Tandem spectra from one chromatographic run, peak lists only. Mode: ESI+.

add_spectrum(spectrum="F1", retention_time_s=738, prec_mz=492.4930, mass_to_charge=[62.0617, 109.1026, 111.1469, 113.9304, 125.0929, 135.1151, 184.0849, 184.2063, 204.8883, 210.9359, 219.0382, 224.2398, 224.2794, 225.2434, 229.2380, 236.2449, 236.2872, 237.2476, 238.2499, 252.2757, 254.2525, 256.2317, 256.2763, 264.2762, 264.3323, 265.2771, 266.2815, 268.2704, 277.0637, 282.2867, 283.2923, 283.8011, 320.3437, 323.3615, 366.1660, 492.4992], y=[9, 7, 7, 8, 9, 9, 8, 5, 6, 8, 9, 14, 5, 8, 10, 63, 8, 16, 8, 11, 32, 6, 11, 100, 12, 16, 13, 5, 8, 21, 7, 6, 10, 6, 5, 7])

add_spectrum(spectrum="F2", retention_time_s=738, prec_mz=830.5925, mass_to_charge=[96.0199, 115.0600, 125.0040, 146.9868, 159.1189, 163.1646, 164.1606, 184.0780, 185.0858, 232.7529, 263.0767, 269.2295, 313.3696, 339.2971, 340.3044, 359.2833, 361.2831, 441.2489, 489.2552, 490.2743, 621.5366, 625.5352, 626.5398, 627.5309, 627.5641, 647.5212, 647.5981, 648.5263, 649.5257, 687.6602, 771.5156, 771.6425, 772.5195, 773.5225, 828.7504, 830.5923], y=[3, 3, 3, 50, 3, 3, 3, 100, 6, 3, 3, 4, 3, 10, 4, 3, 6, 3, 3, 3, 4, 18, 9, 3, 4, 70, 3, 32, 9, 3, 40, 5, 24, 7, 4, 50])

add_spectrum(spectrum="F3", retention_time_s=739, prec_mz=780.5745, mass_to_charge=[125.0033, 146.9858, 184.0787, 185.0820, 575.5201, 576.5234, 597.5014, 598.5040, 721.4982, 722.5008, 780.5730], y=[3, 26, 100, 4, 9, 3, 16, 7, 12, 5, 18])

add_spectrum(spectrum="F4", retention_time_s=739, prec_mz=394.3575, mass_to_charge=[84.0854, 103.1096, 117.9625, 134.1003, 135.1042, 162.0885, 166.8093, 170.9996, 184.0805, 186.9326, 253.3151, 262.3284, 270.9918, 281.2231, 282.2272, 292.2612, 322.2645, 323.2686, 324.2744, 334.9794, 336.2743, 343.0606, 392.3848, 394.3579], y=[1, 1, 1, 15, 1, 1, 1, 1, 1, 1, 1, 1, 1, 1, 1, 1, 3, 4, 1, 1, 1, 1, 1, 100])

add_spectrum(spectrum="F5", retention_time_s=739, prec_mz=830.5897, mass_to_charge=[97.1047, 107.0893, 125.0025, 146.9852, 164.9940, 183.9226, 184.0224, 184.0783, 185.0820, 186.0850, 265.2658, 339.2990, 340.3052, 419.2631, 443.2571, 478.3509, 489.2474, 504.3677, 625.5377, 625.6379, 626.5421, 627.5363, 647.5174, 648.5242, 649.5237, 650.5139, 651.2949, 747.0668, 771.5161, 772.5179, 772.5895, 773.5209, 777.2619, 827.6979, 829.0552, 830.5913], y=[3, 3, 5, 53, 3, 3, 3, 100, 3, 4, 3, 7, 4, 4, 3, 3, 3, 3, 17, 3, 7, 4, 81, 39, 11, 3, 3, 3, 48, 27, 3, 12, 3, 3, 3, 40])

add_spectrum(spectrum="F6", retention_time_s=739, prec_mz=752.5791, mass_to_charge=[95.0881, 105.0725, 109.1021, 125.0015, 129.0600, 131.0869, 133.1055, 135.1187, 146.9846, 147.1236, 161.1364, 171.1208, 175.1542, 184.0784, 185.0820, 203.1850, 266.2905, 269.2323, 279.2758, 294.3243, 307.3049, 356.3071, 361.2836, 362.2856, 363.2989, 364.2712, 365.2770, 387.2990, 388.3029, 389.3139, 392.3048, 609.5372, 610.5526, 611.5514, 613.5755, 615.5892], y=[8, 5, 4, 5, 4, 6, 3, 3, 5, 4, 5, 4, 5, 100, 5, 11, 5, 4, 7, 4, 5, 3, 25, 4, 7, 15, 4, 62, 24, 5, 6, 6, 5, 4, 3, 3])

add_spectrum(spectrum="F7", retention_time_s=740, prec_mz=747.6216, mass_to_charge=[125.0014, 164.0124, 184.0785, 185.0812, 279.2732, 308.3068, 310.3181, 339.2998, 361.2869, 364.2740, 385.2881, 387.3002, 388.3036, 603.5500, 605.4964, 605.5657, 606.5705, 607.5702, 609.5385, 703.4877], y=[3, 3, 100, 7, 4, 3, 2, 3, 3, 4, 4, 12, 2, 3, 3, 18, 8, 3, 2, 3])

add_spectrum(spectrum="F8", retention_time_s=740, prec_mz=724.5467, mass_to_charge=[93.0716, 95.0886, 105.0728, 107.0881, 109.1029, 119.0879, 121.1035, 129.0577, 131.0888, 133.1043, 135.1195, 145.1047, 149.1349, 157.1037, 161.1359, 171.1197, 175.1509, 184.0778, 185.0806, 201.1689, 203.1837, 266.2908, 269.2324, 279.2753, 280.2785, 287.2426, 330.2884, 361.2825, 362.2861, 363.2893, 364.2702, 365.2731, 438.3084, 583.5237, 584.5262, 585.5345], y=[3, 3, 3, 4, 4, 6, 7, 6, 6, 8, 4, 5, 4, 4, 4, 4, 3, 27, 6, 3, 15, 12, 8, 15, 3, 3, 5, 100, 24, 3, 25, 7, 4, 11, 4, 4])

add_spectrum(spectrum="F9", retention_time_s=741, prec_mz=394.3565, mass_to_charge=[97.9928, 104.1108, 106.0679, 118.0788, 132.0883, 134.0990, 135.1027, 137.1390, 141.0023, 148.1190, 150.0267, 183.8763, 184.0760, 184.9883, 194.0540, 204.0942, 208.0805, 222.9523, 224.0251, 252.1767, 264.2729, 266.0010, 287.1647, 304.3476, 306.9927, 307.2610, 316.1680, 316.9390, 318.3206, 322.2644, 323.2662, 340.3736, 371.7997, 384.8093, 392.2302, 394.3568], y=[1, 2, 2, 1, 1, 24, 3, 1, 2, 1, 1, 2, 2, 1, 1, 1, 1, 2, 1, 1, 1, 1, 2, 1, 2, 1, 1, 2, 1, 5, 9, 2, 1, 1, 1, 100])

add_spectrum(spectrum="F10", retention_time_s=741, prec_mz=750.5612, mass_to_charge=[95.0892, 97.1054, 105.0715, 107.0884, 119.0888, 131.0884, 135.1191, 143.0858, 145.1045, 163.1540, 184.0778, 185.0820, 186.0820, 201.1682, 203.1855, 266.2913, 279.2749, 307.3099, 361.2815, 362.2850, 364.2706, 365.2713, 385.2821, 387.2982, 387.3502, 388.3022, 389.3086, 392.3016, 605.5717, 606.5126, 606.5667, 607.5750, 609.5383, 610.5429, 611.5510, 704.4949], y=[9, 4, 5, 11, 5, 4, 8, 4, 9, 5, 97, 10, 5, 5, 6, 10, 14, 13, 38, 9, 21, 9, 6, 100, 4, 36, 8, 5, 5, 7, 17, 8, 15, 5, 5, 7])

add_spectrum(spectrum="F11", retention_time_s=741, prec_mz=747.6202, mass_to_charge=[120.9707, 125.0012, 145.1051, 164.0120, 184.0777, 185.0797, 265.2568, 266.2926, 279.2751, 361.2827, 364.2723, 385.2802, 387.2980, 388.3036, 603.5448, 604.5439, 605.5641, 606.5687, 609.5399, 703.4847, 704.4922, 747.6256], y=[3, 3, 2, 4, 100, 6, 2, 2, 4, 4, 5, 6, 28, 3, 4, 2, 18, 7, 3, 4, 2, 3])

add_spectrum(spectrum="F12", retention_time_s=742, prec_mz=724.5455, mass_to_charge=[105.0725, 107.0878, 109.1033, 119.0880, 121.1029, 129.0582, 131.0879, 133.1037, 135.1206, 145.1046, 147.1190, 157.1049, 161.0991, 161.1353, 171.1202, 175.1511, 184.0775, 185.0805, 185.1357, 189.1689, 203.1839, 266.2911, 269.2332, 279.2747, 280.2775, 330.2857, 361.2829, 362.2864, 363.2919, 364.2698, 365.2731, 438.3078, 583.5220, 584.5257, 585.5375, 721.5737], y=[4, 4, 3, 7, 8, 3, 5, 7, 4, 3, 3, 3, 3, 3, 4, 5, 28, 5, 4, 4, 16, 11, 8, 16, 4, 5, 100, 28, 4, 33, 4, 3, 10, 4, 5, 3])

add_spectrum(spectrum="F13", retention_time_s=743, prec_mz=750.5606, mass_to_charge=[91.0559, 105.0724, 119.0880, 121.1029, 133.1050, 135.1193, 145.1052, 147.1223, 164.0140, 171.1212, 184.0777, 185.0799, 185.1353, 187.1553, 266.2891, 279.2745, 356.3036, 361.2819, 362.2869, 363.2940, 364.2695, 365.2765, 385.2809, 386.2837, 387.2987, 388.3029, 389.3067, 390.2835, 510.3086, 605.5638, 606.5690, 607.5743, 609.5376, 610.5406, 611.5540, 747.5206], y=[4, 4, 7, 8, 4, 4, 5, 4, 3, 3, 56, 5, 3, 5, 6, 11, 3, 26, 7, 4, 21, 4, 6, 4, 100, 24, 7, 5, 4, 4, 12, 7, 8, 4, 5, 4])

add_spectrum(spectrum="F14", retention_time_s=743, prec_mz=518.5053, mass_to_charge=[95.0884, 96.0835, 101.0604, 109.0997, 109.1267, 109.9193, 184.0800, 197.0168, 209.1970, 210.0547, 219.1013, 221.0827, 233.2336, 236.2426, 242.2194, 249.8834, 250.2562, 252.2836, 262.2586, 262.3143, 263.2626, 264.2744, 264.3271, 274.9941, 280.2687, 281.2750, 283.0091, 306.2925, 379.2333, 445.1403, 457.8280, 471.4966, 492.9146, 516.3655, 516.4092, 516.4965], y=[3, 3, 4, 4, 4, 5, 7, 4, 3, 4, 2, 3, 3, 3, 3, 3, 5, 2, 100, 3, 19, 3, 4, 4, 14, 3, 3, 3, 3, 3, 2, 4, 2, 3, 3, 4])

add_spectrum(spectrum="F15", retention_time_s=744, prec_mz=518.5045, mass_to_charge=[88.9622, 95.0826, 96.0872, 114.1246, 124.1220, 140.1131, 149.1315, 184.0760, 185.0797, 194.9571, 198.8538, 210.0661, 239.2631, 242.1911, 246.2294, 250.2565, 251.2738, 256.2746, 257.2740, 261.1175, 261.7736, 262.2578, 263.2613, 264.2740, 264.3169, 265.2880, 280.2696, 281.2775, 282.2470, 282.2797, 347.9652, 409.2028, 412.2363, 500.4909, 501.4991, 515.4164], y=[4, 4, 4, 3, 3, 3, 4, 9, 3, 3, 5, 4, 4, 3, 3, 13, 5, 4, 3, 3, 3, 100, 14, 6, 4, 4, 14, 7, 3, 4, 3, 3, 4, 3, 3, 3])

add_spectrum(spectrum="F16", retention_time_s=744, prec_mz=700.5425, mass_to_charge=[95.0893, 97.0672, 109.1022, 111.1225, 121.1026, 125.1013, 135.1199, 149.1330, 161.1372, 163.1512, 165.1692, 175.1482, 177.1668, 184.0784, 245.2307, 263.2430, 266.2885, 279.2747, 280.2762, 306.2867, 311.2628, 313.2783, 337.2811, 338.2850, 339.2945, 340.3029, 364.2697, 365.2712, 390.2784, 438.3096, 460.2888, 559.5205, 561.5309, 562.5424, 563.5308, 563.5443], y=[5, 4, 3, 3, 3, 4, 5, 3, 4, 4, 4, 3, 3, 7, 5, 3, 10, 15, 6, 8, 4, 10, 100, 28, 32, 5, 28, 7, 4, 3, 3, 8, 5, 3, 4, 3])

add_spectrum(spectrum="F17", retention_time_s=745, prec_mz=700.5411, mass_to_charge=[95.0875, 109.1030, 121.1033, 123.1186, 133.1025, 135.1205, 137.1335, 151.1521, 161.1351, 162.1428, 163.1544, 175.1476, 184.0768, 245.2330, 263.2390, 266.2897, 279.2739, 280.2767, 284.3038, 306.2838, 307.2863, 311.2647, 312.2666, 313.2804, 337.2805, 338.2842, 339.2939, 340.2975, 364.2678, 365.2693, 366.2759, 559.5166, 560.5220, 561.5389, 562.5308, 700.5356], y=[7, 6, 6, 4, 2, 3, 3, 3, 5, 3, 3, 4, 7, 4, 7, 13, 16, 4, 3, 5, 3, 5, 2, 11, 100, 25, 20, 10, 20, 6, 3, 10, 4, 6, 2, 3])

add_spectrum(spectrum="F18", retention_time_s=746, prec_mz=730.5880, mass_to_charge=[97.1014, 98.9858, 121.1043, 125.0019, 135.1201, 149.1342, 166.0643, 184.0772, 185.0785, 263.2395, 265.2591, 294.3199, 307.3060, 308.3012, 337.2802, 338.2827, 339.2963, 340.2988, 367.3254, 368.3334, 392.3010, 393.3028, 585.5338, 586.5407, 587.5472, 589.5615, 590.5351, 590.5683, 591.5715, 730.5814], y=[2, 2, 3, 5, 6, 3, 2, 100, 4, 2, 3, 4, 7, 2, 13, 2, 46, 17, 3, 2, 10, 4, 4, 10, 4, 7, 2, 5, 2, 3])

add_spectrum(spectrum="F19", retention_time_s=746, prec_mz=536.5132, mass_to_charge=[135.1182, 184.0790, 219.2102, 236.2425, 250.2587, 252.2696, 256.2658, 262.2583, 263.2621, 263.3091, 264.2729, 265.2777, 266.2697, 280.2694, 281.2769, 282.2825, 500.4889, 501.4955, 519.5005], y=[2, 3, 2, 5, 14, 5, 3, 100, 15, 2, 26, 8, 3, 15, 4, 4, 2, 2, 3])

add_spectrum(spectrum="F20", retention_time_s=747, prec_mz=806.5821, mass_to_charge=[125.0015, 146.9839, 184.0766, 185.0804, 601.5305, 602.5312, 623.5120, 624.5140, 747.5081, 748.5091, 806.5801], y=[2, 24, 100, 4, 5, 3, 13, 5, 9, 6, 11])

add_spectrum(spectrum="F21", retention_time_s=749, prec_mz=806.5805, mass_to_charge=[125.0015, 146.9839, 184.0763, 185.0790, 265.2546, 601.5287, 602.5306, 623.5101, 624.5112, 627.5385, 747.5058, 748.5126, 806.5796], y=[2, 31, 100, 7, 2, 9, 3, 15, 13, 2, 15, 6, 15])

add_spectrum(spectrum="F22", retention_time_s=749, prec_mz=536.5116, mass_to_charge=[109.1030, 121.1036, 133.1011, 135.0229, 137.1400, 179.1745, 191.1831, 195.0948, 206.2332, 209.1869, 224.2343, 236.2406, 250.2567, 251.2661, 252.2755, 254.2549, 254.2874, 256.2721, 262.2574, 263.2602, 264.2700, 265.2760, 269.2733, 280.2688, 280.3048, 281.2654, 282.2826, 283.2898, 445.3803, 473.4504, 501.4875, 504.5146, 506.4050, 506.5034, 518.5093, 534.5216], y=[11, 11, 9, 10, 10, 8, 7, 8, 8, 10, 9, 17, 12, 10, 19, 23, 8, 9, 100, 39, 87, 23, 10, 35, 7, 19, 25, 14, 8, 9, 9, 8, 9, 7, 14, 10])

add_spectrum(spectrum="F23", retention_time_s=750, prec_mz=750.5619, mass_to_charge=[105.0715, 107.0876, 109.1029, 119.0880, 129.0571, 133.1044, 135.1202, 145.1048, 147.1209, 159.1208, 161.1349, 171.1222, 175.1521, 184.0779, 185.0811, 186.0824, 201.1686, 203.1846, 269.2325, 292.3057, 305.2914, 330.2849, 361.2829, 362.2859, 363.2912, 364.2700, 387.2993, 388.3008, 390.2855, 391.2873, 464.3257, 609.5390, 610.5474, 611.5541, 612.5580, 747.5909], y=[6, 5, 6, 5, 5, 8, 6, 4, 6, 5, 6, 4, 7, 74, 10, 4, 4, 18, 8, 14, 6, 5, 100, 27, 4, 5, 13, 6, 24, 7, 5, 12, 7, 11, 4, 5])

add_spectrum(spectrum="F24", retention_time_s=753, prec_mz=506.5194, mass_to_charge=[109.1070, 121.1037, 129.0641, 135.1272, 136.8568, 159.0271, 163.0277, 184.0862, 197.1983, 204.0371, 214.1369, 224.2535, 236.2519, 236.2739, 238.2663, 239.2614, 250.2662, 251.2723, 252.2742, 253.2957, 256.2827, 264.2815, 265.2896, 268.2779, 269.2818, 280.2837, 282.2954, 293.2205, 329.2963, 336.2003, 337.2763, 364.8171, 367.3121, 408.9824, 462.5321, 476.5070], y=[5, 3, 3, 3, 3, 3, 4, 5, 3, 3, 4, 5, 9, 4, 10, 5, 100, 11, 9, 4, 7, 15, 6, 18, 16, 4, 3, 3, 4, 3, 3, 3, 3, 3, 3, 4])

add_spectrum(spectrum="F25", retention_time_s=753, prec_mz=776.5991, mass_to_charge=[107.0894, 119.0912, 121.1047, 133.1088, 135.1249, 146.9881, 184.0822, 185.0866, 185.1423, 186.0855, 269.2352, 339.3078, 356.3122, 361.2937, 362.2919, 387.3097, 388.3138, 389.3230, 390.2956, 391.3012, 392.3109, 416.3154, 510.3237, 575.5410, 592.5720, 597.5151, 635.5671, 637.5900, 638.5881, 721.5173, 731.5306, 768.5991, 772.6542, 773.6563, 774.6427, 774.6756], y=[3, 3, 5, 3, 3, 10, 100, 12, 5, 4, 3, 4, 3, 19, 5, 19, 6, 13, 5, 4, 4, 4, 4, 4, 3, 4, 4, 5, 4, 6, 5, 3, 4, 4, 3, 5])

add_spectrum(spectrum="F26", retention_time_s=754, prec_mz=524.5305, mass_to_charge=[236.2493, 238.2659, 239.2693, 250.2660, 251.2688, 252.2768, 256.2776, 264.2829, 265.2855, 268.2779, 269.2798, 282.2943, 506.5191], y=[2, 11, 3, 100, 22, 4, 3, 17, 3, 17, 3, 2, 2])

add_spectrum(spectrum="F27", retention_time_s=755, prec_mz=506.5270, mass_to_charge=[59.9492, 95.0885, 103.0064, 135.1290, 151.1624, 208.2179, 236.2518, 238.2691, 239.2652, 240.2382, 249.0494, 250.2692, 250.8859, 251.2711, 252.2822, 256.2768, 264.2881, 265.2940, 267.8923, 268.2804, 269.2843, 280.2755, 282.2942, 400.3066], y=[2, 2, 2, 2, 3, 2, 7, 9, 4, 2, 3, 100, 2, 13, 5, 3, 14, 5, 2, 22, 6, 4, 4, 2])

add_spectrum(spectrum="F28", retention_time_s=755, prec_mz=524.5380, mass_to_charge=[236.2518, 238.2682, 239.2711, 250.2696, 251.2724, 252.2818, 264.2856, 265.2884, 268.2812, 269.2841, 282.2969, 506.5250], y=[4, 14, 2, 100, 20, 5, 16, 3, 17, 3, 3, 4])

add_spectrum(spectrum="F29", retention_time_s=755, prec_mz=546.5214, mass_to_charge=[137.0654, 173.1494, 220.0059, 250.2618, 262.2674, 264.2801, 265.2860, 266.1966, 267.2810, 273.2285, 302.9919, 307.9706, 335.2831, 337.1748, 342.6502, 350.9869, 391.9940, 445.2052, 477.2271, 494.0381, 495.0118, 528.5507, 531.5025, 532.6259, 540.3149, 543.4144, 543.4933, 544.1476, 544.4395, 546.5196], y=[4, 6, 6, 6, 8, 6, 6, 4, 6, 5, 7, 7, 5, 4, 7, 7, 6, 4, 7, 4, 4, 5, 6, 7, 4, 6, 5, 7, 5, 100])

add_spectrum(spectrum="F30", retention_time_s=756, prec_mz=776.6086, mass_to_charge=[72.9371, 99.0869, 119.0961, 121.1096, 129.0634, 133.1124, 135.1249, 145.1091, 146.9901, 147.1265, 161.1434, 171.1282, 184.0851, 185.0882, 186.0916, 203.1895, 215.1934, 335.3567, 339.3116, 340.3138, 356.3102, 361.2964, 363.2945, 387.3125, 388.3178, 389.3275, 392.3148, 416.3188, 418.3359, 575.5385, 597.5266, 637.5862, 638.5899, 721.5240, 773.5749, 773.6282], y=[3, 3, 3, 4, 4, 4, 6, 4, 12, 5, 3, 4, 100, 17, 5, 4, 4, 4, 4, 4, 3, 16, 3, 19, 8, 3, 6, 10, 4, 6, 5, 5, 4, 4, 4, 4])

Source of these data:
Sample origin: Homo sapiens
Instrument: maXis
Run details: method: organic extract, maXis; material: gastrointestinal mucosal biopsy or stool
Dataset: Human dataset
